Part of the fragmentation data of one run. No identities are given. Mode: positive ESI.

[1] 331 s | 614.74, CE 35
m/z 245.091: 21; m/z 558.858: 83; m/z 596.871: 100

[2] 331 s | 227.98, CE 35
m/z 79.055: 3; m/z 124.968: 3; m/z 134.957: 3; m/z 149.056: 2; m/z 186.959: 100; m/z 192.107: 4; m/z 199.968: 5; m/z 210.079: 13

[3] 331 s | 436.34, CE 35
m/z 390.937: 100; m/z 394.768: 4; m/z 413.023: 6; m/z 419.068: 4

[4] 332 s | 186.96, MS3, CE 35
m/z 79.065: 9; m/z 96.948: 24; m/z 114.888: 59; m/z 124.831: 72; m/z 131.177: 4; m/z 141.116: 8; m/z 142.848: 64; m/z 145.892: 100; m/z 158.836: 8

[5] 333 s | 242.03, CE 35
m/z 124.130: 3; m/z 164.043: 8; m/z 164.988: 10; m/z 196.967: 7; m/z 200.973: 100; m/z 213.972: 3; m/z 215.166: 4; m/z 219.001: 5; m/z 223.160: 13; m/z 224.239: 10

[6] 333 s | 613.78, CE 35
m/z 402.599: 100; m/z 577.263: 58

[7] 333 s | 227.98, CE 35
m/z 186.928: 100; m/z 197.836: 2; m/z 210.023: 12

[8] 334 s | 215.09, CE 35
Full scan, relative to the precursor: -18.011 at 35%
m/z 128.953: 2; m/z 136.987: 3; m/z 150.844: 3; m/z 153.097: 5; m/z 169.033: 6; m/z 179.009: 4; m/z 197.098: 100

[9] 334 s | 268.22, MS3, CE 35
m/z 149.102: 6; m/z 212.071: 100; m/z 252.202: 8

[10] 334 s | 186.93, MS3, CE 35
m/z 96.871: 7; m/z 114.964: 28; m/z 124.868: 16; m/z 141.125: 8; m/z 142.775: 30; m/z 145.919: 100; m/z 159.229: 12

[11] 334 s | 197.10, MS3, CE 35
m/z 97.144: 6; m/z 110.953: 35; m/z 124.980: 6; m/z 140.932: 16; m/z 151.033: 15; m/z 155.722: 14; m/z 161.156: 21; m/z 168.965: 41; m/z 179.005: 100

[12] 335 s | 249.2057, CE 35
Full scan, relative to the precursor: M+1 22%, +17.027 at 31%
m/z 100.888: 7; m/z 114.889: 21; m/z 117.089: 5; m/z 172.916: 100; m/z 174.951: 8; m/z 176.991: 4; m/z 202.969: 11; m/z 221.093: 9; m/z 231.002: 19

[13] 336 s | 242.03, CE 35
m/z 196.002: 6; m/z 200.939: 100; m/z 214.060: 17; m/z 224.074: 16

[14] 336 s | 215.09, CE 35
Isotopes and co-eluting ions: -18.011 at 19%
m/z 169.058: 3; m/z 187.067: 4; m/z 197.098: 100

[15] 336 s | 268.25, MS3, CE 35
m/z 165.935: 4; m/z 184.119: 2; m/z 196.128: 3; m/z 212.114: 100; m/z 252.129: 6

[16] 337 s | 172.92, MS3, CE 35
m/z 58.851: 74; m/z 117.019: 100

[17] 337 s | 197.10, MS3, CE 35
m/z 83.099: 5; m/z 110.903: 8; m/z 122.900: 13; m/z 124.707: 5; m/z 139.447: 3; m/z 149.257: 3; m/z 151.010: 18; m/z 160.819: 19; m/z 169.028: 42; m/z 179.142: 100

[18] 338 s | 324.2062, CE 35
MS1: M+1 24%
m/z 268.212: 100

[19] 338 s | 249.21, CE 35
m/z 100.060: 4; m/z 108.952: 3; m/z 114.849: 21; m/z 173.041: 100; m/z 177.113: 2; m/z 203.202: 3; m/z 207.229: 4; m/z 228.771: 2; m/z 230.907: 22

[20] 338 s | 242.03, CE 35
m/z 200.972: 100; m/z 206.184: 34; m/z 209.992: 18; m/z 223.854: 18

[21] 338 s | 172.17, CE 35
m/z 112.385: 41; m/z 130.663: 100; m/z 142.248: 14; m/z 159.289: 100

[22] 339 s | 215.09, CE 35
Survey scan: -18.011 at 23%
m/z 147.178: 4; m/z 151.054: 5; m/z 169.187: 5; m/z 173.120: 3; m/z 187.026: 5; m/z 197.092: 100

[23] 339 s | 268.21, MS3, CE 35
m/z 212.120: 100; m/z 252.205: 3

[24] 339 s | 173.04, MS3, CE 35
m/z 114.850: 100

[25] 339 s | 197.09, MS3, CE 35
m/z 94.877: 16; m/z 111.169: 9; m/z 125.108: 17; m/z 141.121: 14; m/z 150.916: 100; m/z 160.846: 35; m/z 169.106: 28; m/z 179.142: 79

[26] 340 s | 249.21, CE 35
m/z 116.989: 9; m/z 135.084: 3; m/z 158.896: 4; m/z 172.900: 100; m/z 175.046: 9; m/z 191.199: 5; m/z 193.023: 4; m/z 203.145: 7; m/z 205.908: 3; m/z 207.942: 3; m/z 221.124: 4; m/z 228.813: 2; m/z 230.911: 5; m/z 239.808: 6

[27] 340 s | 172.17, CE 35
m/z 88.963: 4; m/z 114.064: 2; m/z 120.929: 10; m/z 130.891: 100; m/z 153.943: 30; m/z 154.959: 7

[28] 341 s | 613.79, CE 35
m/z 371.561: 100; m/z 455.092: 44; m/z 527.941: 93

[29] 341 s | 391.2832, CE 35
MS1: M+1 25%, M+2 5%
m/z 149.041: 100; m/z 166.845: 53; m/z 279.796: 78; m/z 347.255: 52; m/z 373.924: 50

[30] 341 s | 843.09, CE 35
m/z 269.988: 100; m/z 479.370: 53

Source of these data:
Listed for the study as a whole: food metagenome, blank sample
Acquired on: LTQ-FT (Thermo Fisher Scientific)
Sample: organism: food metagenome; food: Yogurt
Data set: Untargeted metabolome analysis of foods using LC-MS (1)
